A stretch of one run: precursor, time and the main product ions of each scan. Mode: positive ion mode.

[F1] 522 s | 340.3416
105.033[631] | 163.073[999] | 164.075[104] | 198.075[99] | 227.087[113] | 291.265[99] | 338.106[853] | 338.342[94]

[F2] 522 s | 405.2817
121.028[62] | 141.163[54] | 149.022[999] | 150.025[155] | 151.027[57] | 167.031[64] | 247.132[47] | 251.042[94] | 265.137[111] | 365.130[49]

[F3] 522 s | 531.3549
125.059[383] | 171.096[449] | 172.097[466] | 226.087[500] | 226.949[416] | 245.138[383] | 251.065[416] | 332.226[383] | 391.219[816] | 493.389[999]

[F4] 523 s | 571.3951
101.059[56] | 111.041[114] | 129.053[186] | 173.148[52] | 201.110[198] | 273.168[45] | 313.235[999] | 314.236[191] | 337.308[165] | 338.311[55]

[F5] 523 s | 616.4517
136.999[339] | 145.102[223] | 149.025[214] | 177.088[999] | 313.231[732] | 314.239[223] | 337.102[339] | 369.346[232] | 411.256[223] | 572.413[348]

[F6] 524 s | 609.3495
127.146[500] | 177.089[479] | 273.164[416] | 293.204[489] | 319.188[458] | 322.162[905] | 341.260[448] | 401.214[427] | 606.434[999] | 607.415[937]

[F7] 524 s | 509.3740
98.982[454] | 131.106[731] | 145.122[394] | 239.138[352] | 243.099[337] | 369.237[999] | 370.239[214] | 379.294[328] | 383.254[223] | 507.362[181]

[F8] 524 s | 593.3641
111.038[103] | 141.113[236] | 167.068[91] | 177.090[91] | 230.087[114] | 239.089[91] | 251.192[95] | 313.228[107] | 591.387[999] | 591.455[381]

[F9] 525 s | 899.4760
105.031[725] | 175.013[920] | 178.088[392] | 355.280[607] | 441.311[832] | 463.296[999] | 523.333[529] | 599.276[548] | 895.568[744] | 896.564[500]

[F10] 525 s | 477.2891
175.016[178] | 177.018[84] | 215.013[84] | 285.270[84] | 337.153[657] | 338.154[168] | 355.161[141] | 475.289[141] | 475.374[999] | 475.447[104]

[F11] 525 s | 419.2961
127.145[207] | 133.099[250] | 149.021[999] | 167.033[234] | 217.154[277] | 255.197[172] | 275.161[203] | 282.255[187] | 401.213[265] | 417.186[445]

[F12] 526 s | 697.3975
101.055[543] | 111.041[565] | 177.090[977] | 183.103[673] | 191.145[565] | 255.140[586] | 295.194[608] | 577.302[738] | 695.419[673] | 695.514[999]

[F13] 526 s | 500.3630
175.013[999] | 176.019[75] | 177.091[56] | 178.091[76] | 193.024[72] | 199.165[64] | 315.170[194] | 316.168[57] | 455.330[106] | 463.291[91]

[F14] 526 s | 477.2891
167.137[77] | 175.017[97] | 177.018[137] | 196.997[236] | 337.151[999] | 338.157[199] | 339.147[85] | 355.166[134] | 475.302[125] | 475.372[839]

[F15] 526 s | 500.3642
175.014[999] | 176.015[111] | 199.165[63] | 315.170[192] | 316.173[75] | 455.324[178]

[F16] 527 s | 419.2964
127.147[435] | 129.053[110] | 149.021[999] | 150.024[96] | 217.159[166] | 293.170[96] | 399.347[90] | 401.214[142] | 402.214[169] | 417.187[331]

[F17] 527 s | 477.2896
175.012[66] | 176.017[42] | 177.018[43] | 196.994[208] | 337.151[999] | 338.152[173] | 339.157[44] | 355.161[56] | 475.368[134]

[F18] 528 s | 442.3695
145.120[63] | 163.132[46] | 175.014[392] | 193.023[47] | 245.225[66] | 263.235[133] | 307.260[999] | 308.263[186] | 309.273[89] | 425.358[60]

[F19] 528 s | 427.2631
109.100[181] | 163.133[140] | 245.210[123] | 307.262[999] | 308.264[308] | 309.276[148] | 407.349[107] | 409.342[181] | 410.345[132] | 425.288[148]

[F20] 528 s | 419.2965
127.146[211] | 129.052[106] | 149.021[999] | 150.027[216] | 167.033[244] | 273.203[110] | 293.170[99] | 401.214[151] | 402.215[179] | 417.186[214]

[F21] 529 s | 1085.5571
177.090[891] | 341.265[627] | 599.281[686] | 709.417[636] | 745.339[509] | 763.463[695] | 1080.643[735] | 1081.650[999] | 1082.653[950] | 1083.673[539]

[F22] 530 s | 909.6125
175.014[999] | 176.017[49] | 315.169[471] | 316.171[84] | 455.326[404] | 456.330[129]

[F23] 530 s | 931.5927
175.014[108] | 196.995[63] | 337.151[121] | 455.325[55] | 456.327[53] | 477.309[999] | 478.312[309] | 479.314[62]

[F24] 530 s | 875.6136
337.151[49] | 421.327[999] | 422.330[269] | 423.334[63] | 477.310[235] | 478.311[97]

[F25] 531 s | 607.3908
107.084[376] | 115.109[354] | 135.077[569] | 177.087[494] | 205.094[311] | 214.158[344] | 255.232[354] | 309.084[999] | 423.360[666] | 605.429[344]

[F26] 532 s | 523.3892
98.983[143] | 145.119[203] | 187.035[93] | 243.096[853] | 244.101[110] | 383.252[999] | 384.255[205] | 478.314[123] | 479.316[201] | 521.210[389]

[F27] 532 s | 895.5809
175.013[112] | 283.262[84] | 299.173[287] | 300.179[80] | 439.333[154] | 440.333[109] | 441.294[999] | 442.299[294] | 477.308[491] | 478.310[154]

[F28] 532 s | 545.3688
141.113[237] | 175.012[342] | 185.110[674] | 209.118[245] | 265.080[999] | 455.343[202] | 477.309[674] | 478.314[377] | 527.409[219] | 543.439[228]

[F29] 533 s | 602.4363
111.042[117] | 129.053[236] | 215.126[390] | 327.252[999] | 328.253[302] | 343.173[197] | 455.296[126] | 473.309[223] | 585.432[433] | 586.435[196]

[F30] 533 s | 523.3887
145.120[202] | 187.034[79] | 243.097[679] | 244.101[83] | 383.254[999] | 384.255[242] | 478.308[44] | 479.312[89] | 480.310[49] | 521.211[151]

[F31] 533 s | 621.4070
111.050[562] | 122.093[390] | 329.265[406] | 395.179[374] | 421.348[374] | 438.355[421] | 475.307[406] | 478.306[515] | 601.482[609] | 619.419[999]

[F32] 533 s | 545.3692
102.952[275] | 175.013[459] | 185.112[999] | 191.002[310] | 209.121[264] | 265.080[735] | 405.234[413] | 455.319[275] | 477.302[780] | 478.316[459]

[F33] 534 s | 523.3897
145.121[238] | 243.097[756] | 244.100[70] | 383.253[999] | 384.259[250] | 479.313[51] | 521.211[111]

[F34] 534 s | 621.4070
117.086[382] | 255.194[514] | 327.252[602] | 328.260[470] | 331.158[455] | 474.309[470] | 601.453[749] | 602.462[455] | 618.298[514] | 619.414[999]

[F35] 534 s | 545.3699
120.960[166] | 135.074[160] | 177.094[333] | 185.113[964] | 253.945[166] | 265.079[999] | 405.238[319] | 455.330[187] | 477.311[194] | 508.406[229]

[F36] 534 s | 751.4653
257.253[301] | 297.165[363] | 311.291[999] | 313.298[363] | 337.100[672] | 352.176[415] | 365.143[292] | 403.224[363] | 441.209[672] | 474.272[292]

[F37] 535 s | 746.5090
111.042[397] | 202.112[185] | 273.168[368] | 311.292[999] | 312.297[205] | 401.216[422] | 473.270[268] | 511.395[354] | 711.509[163] | 729.522[300]

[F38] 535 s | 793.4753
111.042[57] | 313.234[98] | 314.240[55] | 337.102[999] | 338.107[195] | 481.275[114] | 569.257[65] | 681.381[100] | 682.384[72] | 789.556[54]

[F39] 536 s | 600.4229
133.062[173] | 151.073[204] | 161.056[182] | 179.068[430] | 225.074[999] | 281.135[401] | 327.251[379] | 411.271[868] | 412.275[173] | 467.335[331]

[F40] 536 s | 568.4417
113.104[60] | 125.058[70] | 183.100[77] | 243.098[126] | 295.188[158] | 383.253[231] | 384.254[79] | 523.409[999] | 524.413[288] | 525.419[100]

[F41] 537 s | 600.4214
133.063[318] | 161.057[385] | 189.050[212] | 207.064[244] | 225.073[877] | 281.136[492] | 299.147[663] | 327.250[337] | 411.271[999] | 412.275[301]

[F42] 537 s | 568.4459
98.983[71] | 124.998[42] | 145.121[64] | 243.098[90] | 295.186[71] | 383.254[363] | 523.409[999] | 524.413[271] | 525.418[57]

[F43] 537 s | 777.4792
111.041[574] | 115.108[388] | 173.151[629] | 273.171[416] | 338.301[351] | 365.132[518] | 441.209[999] | 773.552[333] | 774.515[416] | 774.549[435]

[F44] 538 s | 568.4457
116.080[83] | 124.999[69] | 145.120[97] | 243.096[66] | 295.182[66] | 383.252[240] | 384.256[88] | 523.409[999] | 524.413[492] | 525.416[146]

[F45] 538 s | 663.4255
251.044[275] | 327.076[999] | 328.079[375] | 383.138[778] | 384.139[241] | 425.359[247] | 439.197[490] | 607.387[467] | 608.388[282] | 609.392[159]

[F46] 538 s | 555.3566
105.033[151] | 177.089[999] | 178.093[129]

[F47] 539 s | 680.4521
327.075[299] | 365.134[143] | 383.138[481] | 384.141[119] | 439.200[439] | 440.206[138] | 495.267[218] | 607.389[143] | 663.452[999] | 664.453[517]

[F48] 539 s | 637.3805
105.069[359] | 171.096[250] | 173.128[273] | 177.086[226] | 185.111[273] | 395.365[765] | 396.368[320] | 413.371[999] | 414.374[297] | 583.463[242]

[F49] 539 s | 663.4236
251.044[193] | 327.075[999] | 328.079[170] | 383.138[909] | 384.137[193] | 439.199[543] | 440.207[151] | 523.411[125] | 607.385[456] | 608.386[321]

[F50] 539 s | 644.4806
91.051[774] | 111.041[649] | 133.104[649] | 277.182[674] | 305.149[624] | 313.278[699] | 327.244[999] | 372.251[649] | 599.434[974] | 607.495[624]

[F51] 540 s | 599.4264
129.053[494] | 177.089[817] | 201.110[517] | 225.073[446] | 255.193[477] | 264.119[412] | 281.134[302] | 282.130[325] | 327.249[999] | 411.271[513]

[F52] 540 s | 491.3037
95.045[243] | 149.022[205] | 170.997[243] | 175.013[336] | 330.142[243] | 337.151[999] | 338.151[224] | 351.169[402] | 488.357[215] | 489.365[243]

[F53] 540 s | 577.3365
105.031[999] | 123.042[660] | 124.051[437] | 177.091[980] | 178.090[398] | 215.141[310] | 263.106[320] | 437.201[466] | 441.299[873] | 575.426[437]

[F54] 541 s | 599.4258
101.058[300] | 111.042[272] | 129.052[523] | 177.088[712] | 201.110[229] | 255.194[556] | 264.119[237] | 327.251[999] | 329.157[217] | 338.192[273]

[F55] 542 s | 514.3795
175.014[999] | 176.014[111] | 177.089[71] | 193.023[68] | 315.169[227] | 316.168[57] | 329.185[178] | 469.342[231] | 470.344[78] | 477.306[90]

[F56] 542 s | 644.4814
223.161[632] | 253.067[999] | 255.194[714] | 309.274[693] | 357.216[653] | 467.380[714] | 599.453[999] | 607.468[754] | 641.458[693] | 642.480[815]

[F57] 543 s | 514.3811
175.014[999] | 177.088[80] | 181.048[170] | 199.058[102] | 255.121[369] | 256.125[81] | 315.170[187] | 329.186[152] | 469.342[224] | 470.346[88]

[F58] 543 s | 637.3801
105.032[349] | 115.109[405] | 141.112[339] | 173.152[358] | 177.089[415] | 231.191[349] | 233.172[321] | 243.178[302] | 635.443[999] | 635.554[377]

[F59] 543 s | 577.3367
105.033[403] | 123.043[336] | 177.089[999] | 207.096[193] | 207.956[235] | 227.201[185] | 247.125[218] | 395.220[218] | 575.386[218] | 575.425[310]

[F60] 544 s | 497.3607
109.063[229] | 175.013[999] | 181.048[884] | 195.137[170] | 199.056[454] | 255.119[638] | 256.122[270] | 315.171[378] | 455.322[246] | 456.323[156]

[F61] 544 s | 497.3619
109.063[288] | 175.013[946] | 177.086[182] | 181.046[999] | 199.059[526] | 255.120[857] | 311.187[159] | 315.169[304] | 383.334[182] | 455.323[251]

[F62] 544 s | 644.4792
135.079[132] | 181.047[230] | 207.061[168] | 235.056[194] | 253.069[999] | 254.071[141] | 271.080[462] | 272.082[187] | 383.205[326] | 495.327[266]

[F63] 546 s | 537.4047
145.117[320] | 175.015[232] | 243.097[999] | 244.102[169] | 383.251[691] | 384.253[308] | 397.271[822] | 398.268[232] | 495.399[173] | 535.402[190]

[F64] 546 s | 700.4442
163.073[688] | 201.124[655] | 229.119[885] | 233.076[655] | 247.147[655] | 256.130[999] | 309.275[655] | 320.149[999] | 416.199[754] | 529.331[623]

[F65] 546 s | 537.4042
124.998[208] | 145.120[451] | 179.103[126] | 243.097[999] | 383.254[620] | 384.258[88] | 397.271[631] | 398.272[208] | 493.320[114] | 535.397[137]

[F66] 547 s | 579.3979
105.029[250] | 111.079[155] | 123.044[161] | 186.118[167] | 243.096[178] | 254.198[167] | 296.189[172] | 383.252[208] | 537.421[862] | 577.361[999]

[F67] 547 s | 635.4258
115.110[412] | 173.151[789] | 214.152[950] | 231.193[999] | 233.170[398] | 243.175[712] | 289.237[510] | 347.276[580] | 626.977[398] | 633.428[691]

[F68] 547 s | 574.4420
101.058[57] | 111.043[56] | 177.089[57] | 201.111[170] | 273.169[273] | 339.323[999] | 340.327[181] | 357.332[62] | 539.430[73] | 557.435[77]

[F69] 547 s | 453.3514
109.101[108] | 175.013[999] | 179.177[101] | 193.023[129] | 199.148[94] | 257.228[118] | 299.172[136] | 315.164[139] | 393.352[254] | 413.187[132]

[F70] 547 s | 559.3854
177.088[300] | 178.091[367] | 185.112[297] | 201.110[161] | 265.079[251] | 273.163[192] | 339.322[999] | 340.327[300] | 357.340[206] | 539.428[189]

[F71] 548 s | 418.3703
149.021[212] | 150.025[40] | 283.260[999] | 284.264[195] | 401.208[56]

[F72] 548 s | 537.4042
145.121[183] | 187.030[132] | 221.152[143] | 239.162[165] | 243.096[963] | 244.101[272] | 383.250[999] | 384.263[150] | 397.269[591] | 535.394[143]

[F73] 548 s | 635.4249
115.111[412] | 117.088[218] | 173.152[999] | 214.154[376] | 231.192[443] | 233.173[446] | 243.173[486] | 269.715[406] | 289.235[262] | 633.429[305]

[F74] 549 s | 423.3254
150.031[302] | 170.117[342] | 171.135[316] | 195.118[447] | 337.099[999] | 337.830[302] | 338.106[487] | 365.138[723] | 377.320[302] | 421.325[920]

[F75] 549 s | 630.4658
111.042[161] | 215.128[135] | 255.193[189] | 327.252[93] | 341.266[999] | 342.268[162] | 469.312[111] | 487.322[163] | 613.469[535] | 614.470[192]

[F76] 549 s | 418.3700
145.121[72] | 177.084[68] | 201.110[77] | 283.261[999] | 283.303[60] | 284.265[199] | 285.266[60] | 337.096[55] | 401.213[169] | 401.355[53]

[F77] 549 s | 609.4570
141.113[752] | 147.117[245] | 202.121[200] | 204.136[274] | 276.121[886] | 294.131[975] | 341.266[197] | 350.193[999] | 351.198[406] | 406.255[304]

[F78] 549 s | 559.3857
107.087[349] | 177.091[500] | 179.090[465] | 185.113[442] | 209.118[430] | 265.079[755] | 300.347[302] | 491.317[999] | 521.412[849] | 557.411[383]

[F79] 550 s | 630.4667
111.043[89] | 129.053[144] | 255.193[217] | 341.266[999] | 342.271[195] | 469.313[127] | 487.327[161] | 488.325[79] | 613.465[571] | 614.466[302]

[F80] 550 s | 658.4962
181.046[878] | 205.121[696] | 284.185[787] | 341.264[848] | 411.358[999] | 439.365[757] | 468.382[878] | 518.333[878] | 522.219[817] | 527.416[727]

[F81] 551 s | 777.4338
105.033[225] | 175.010[324] | 177.086[601] | 178.093[220] | 377.203[282] | 399.174[329] | 417.187[999] | 418.190[308] | 419.196[230] | 497.152[392]

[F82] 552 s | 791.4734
365.132[846] | 366.137[251] | 449.358[999] | 450.360[189] | 451.366[70]

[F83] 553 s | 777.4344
175.011[500] | 177.088[730] | 327.113[273] | 377.196[410] | 378.192[414] | 399.176[418] | 400.176[273] | 417.185[999] | 418.190[337] | 497.155[538]

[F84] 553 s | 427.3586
129.050[64] | 143.102[45] | 145.120[64] | 271.158[49] | 295.256[103] | 309.276[999] | 310.281[152] | 396.283[43] | 412.386[49] | 425.285[97]

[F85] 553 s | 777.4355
105.031[366] | 175.012[331] | 177.088[803] | 255.154[222] | 377.192[382] | 399.174[614] | 400.178[238] | 417.185[999] | 497.154[238] | 637.312[299]

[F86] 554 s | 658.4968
168.103[347] | 283.258[581] | 341.264[999] | 342.269[397] | 401.225[285] | 469.323[357] | 487.324[336] | 611.476[316] | 655.481[632] | 656.489[408]

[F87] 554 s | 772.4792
98.982[98] | 105.032[303] | 111.041[124] | 177.089[481] | 377.194[999] | 378.197[279] | 399.175[98] | 417.183[113] | 755.482[564] | 756.487[300]

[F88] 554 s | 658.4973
141.111[463] | 214.148[327] | 215.126[336] | 283.264[309] | 341.269[999] | 365.139[509] | 401.231[481] | 613.466[382] | 655.500[409] | 656.493[327]

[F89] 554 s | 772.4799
105.031[227] | 111.042[85] | 177.088[350] | 337.096[90] | 377.194[999] | 378.198[209] | 421.232[76] | 755.485[486] | 756.489[239] | 757.497[90]

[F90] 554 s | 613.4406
105.031[48] | 111.042[74] | 129.052[151] | 177.089[94] | 215.124[120] | 255.194[179] | 341.267[999] | 342.268[205] | 487.325[93] | 488.316[49]

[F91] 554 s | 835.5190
309.274[319] | 313.154[282] | 365.133[999] | 399.170[311] | 495.290[377] | 563.351[652] | 709.409[840] | 710.419[333] | 831.606[420] | 833.539[442]

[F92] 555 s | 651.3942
117.089[144] | 241.198[108] | 297.170[132] | 337.103[999] | 338.105[376] | 379.248[312] | 411.356[116] | 613.518[112] | 648.449[132] | 649.471[156]

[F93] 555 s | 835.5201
309.278[557] | 365.131[873] | 366.131[311] | 495.292[469] | 563.354[769] | 564.369[300] | 709.416[999] | 710.419[300] | 831.597[841] | 833.537[589]

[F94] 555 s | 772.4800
105.031[134] | 177.089[400] | 377.193[999] | 378.197[211] | 399.170[87] | 417.186[111] | 615.332[63] | 755.484[544] | 756.489[215] | 757.496[81]

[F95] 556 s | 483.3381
175.013[999] | 176.016[161] | 177.090[62] | 193.022[110] | 195.132[48] | 315.167[130] | 329.182[84] | 341.260[51] | 343.198[66] | 481.394[51]

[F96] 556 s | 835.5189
129.054[204] | 365.133[450] | 495.288[441] | 509.307[207] | 563.349[265] | 564.358[197] | 709.410[999] | 710.418[441] | 831.598[234] | 833.537[333]

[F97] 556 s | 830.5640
101.058[381] | 111.042[999] | 129.052[478] | 341.266[796] | 365.136[511] | 687.430[536] | 709.407[787] | 813.569[676] | 827.497[314] | 828.487[507]

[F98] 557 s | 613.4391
101.058[73] | 111.042[112] | 129.052[260] | 177.089[109] | 215.125[172] | 255.193[179] | 341.265[999] | 342.270[298] | 343.276[69] | 487.331[77]

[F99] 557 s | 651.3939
143.083[103] | 214.148[157] | 279.186[110] | 337.101[999] | 338.096[332] | 361.237[138] | 411.359[163] | 647.488[153] | 648.484[354] | 649.475[307]

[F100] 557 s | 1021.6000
129.053[983] | 369.147[375] | 496.299[468] | 549.339[640] | 749.446[422] | 750.451[390] | 895.504[609] | 1016.683[515] | 1017.693[999] | 1018.685[390]

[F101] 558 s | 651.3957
293.179[143] | 323.282[136] | 337.100[999] | 338.111[317] | 361.233[200] | 379.243[192] | 647.486[264] | 648.481[449] | 649.464[222] | 649.571[155]

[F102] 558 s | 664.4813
115.111[812] | 173.153[775] | 365.137[862] | 495.262[725] | 552.353[862] | 655.992[999] | 656.494[961] | 660.530[750] | 661.525[750] | 662.535[750]

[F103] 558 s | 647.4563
129.050[309] | 213.119[228] | 298.290[228] | 335.221[375] | 337.099[999] | 341.264[242] | 377.214[235] | 644.503[206] | 644.955[287] | 645.443[544]

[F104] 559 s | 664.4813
173.152[897] | 231.191[318] | 233.172[335] | 365.135[579] | 655.999[863] | 656.492[999] | 657.011[329] | 657.497[363] | 661.530[363] | 662.488[596]

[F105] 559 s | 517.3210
105.032[225] | 177.089[856] | 178.092[103] | 197.148[108] | 251.045[494] | 252.053[180] | 329.180[77] | 377.187[999] | 378.189[437] | 515.358[103]

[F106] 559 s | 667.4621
173.151[169] | 291.219[61] | 330.237[65] | 655.997[163] | 656.499[160] | 657.003[63] | 658.487[75] | 664.508[999] | 665.009[735] | 665.510[483]

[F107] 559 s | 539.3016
105.067[675] | 124.997[625] | 125.101[700] | 211.128[849] | 243.101[999] | 251.048[675] | 251.198[650] | 281.215[749] | 536.578[675] | 537.420[774]

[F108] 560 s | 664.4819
115.110[522] | 117.088[454] | 173.152[999] | 323.292[402] | 655.997[793] | 656.494[769] | 656.998[368] | 659.476[471] | 661.526[609] | 662.481[396]

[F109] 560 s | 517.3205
105.031[146] | 123.041[76] | 177.088[464] | 251.045[394] | 252.045[57] | 363.163[59] | 377.185[999] | 378.187[148] | 515.322[54] | 515.354[65]

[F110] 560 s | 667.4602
115.111[66] | 173.150[210] | 270.219[83] | 655.994[78] | 656.496[164] | 656.995[77] | 658.475[76] | 664.505[686] | 665.010[999] | 665.509[351]

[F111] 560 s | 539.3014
117.064[387] | 149.097[387] | 185.091[451] | 239.162[999] | 379.196[435] | 383.253[451] | 399.174[516] | 537.187[483] | 537.427[774] | 537.509[516]

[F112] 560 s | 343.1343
105.030[319] | 163.072[999] | 164.074[76] | 165.090[58] | 177.111[56] | 275.193[54] | 305.270[47] | 327.187[47] | 328.187[52] | 341.265[121]

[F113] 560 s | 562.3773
105.035[100] | 107.084[115] | 251.044[412] | 255.228[108] | 377.186[999] | 378.187[178] | 517.342[527] | 518.347[249] | 546.512[123] | 560.437[267]

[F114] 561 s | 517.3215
105.032[198] | 153.067[67] | 177.089[567] | 178.092[67] | 251.045[363] | 252.046[60] | 363.171[47] | 377.184[999] | 378.188[334] | 381.311[47]

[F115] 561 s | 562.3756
251.043[515] | 252.052[116] | 262.250[112] | 283.129[104] | 377.186[999] | 378.189[462] | 517.342[544] | 518.349[257] | 546.526[138] | 559.440[119]

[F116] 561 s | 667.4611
115.110[152] | 117.091[121] | 173.151[186] | 233.174[100] | 359.262[87] | 656.495[119] | 664.008[105] | 664.507[999] | 665.008[815] | 665.508[661]

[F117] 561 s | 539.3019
108.082[396] | 111.083[431] | 113.106[413] | 175.016[396] | 211.130[500] | 239.162[999] | 252.055[431] | 378.189[379] | 383.350[448] | 455.320[448]

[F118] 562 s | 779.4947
255.226[181] | 261.107[200] | 339.319[265] | 340.324[265] | 401.211[209] | 411.358[214] | 441.205[246] | 541.446[186] | 776.584[181] | 777.460[999]

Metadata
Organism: Homo sapiens
Instrument: maXis
Study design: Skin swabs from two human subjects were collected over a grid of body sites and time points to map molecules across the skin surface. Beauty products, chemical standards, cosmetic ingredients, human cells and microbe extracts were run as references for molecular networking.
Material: skin swab
Study: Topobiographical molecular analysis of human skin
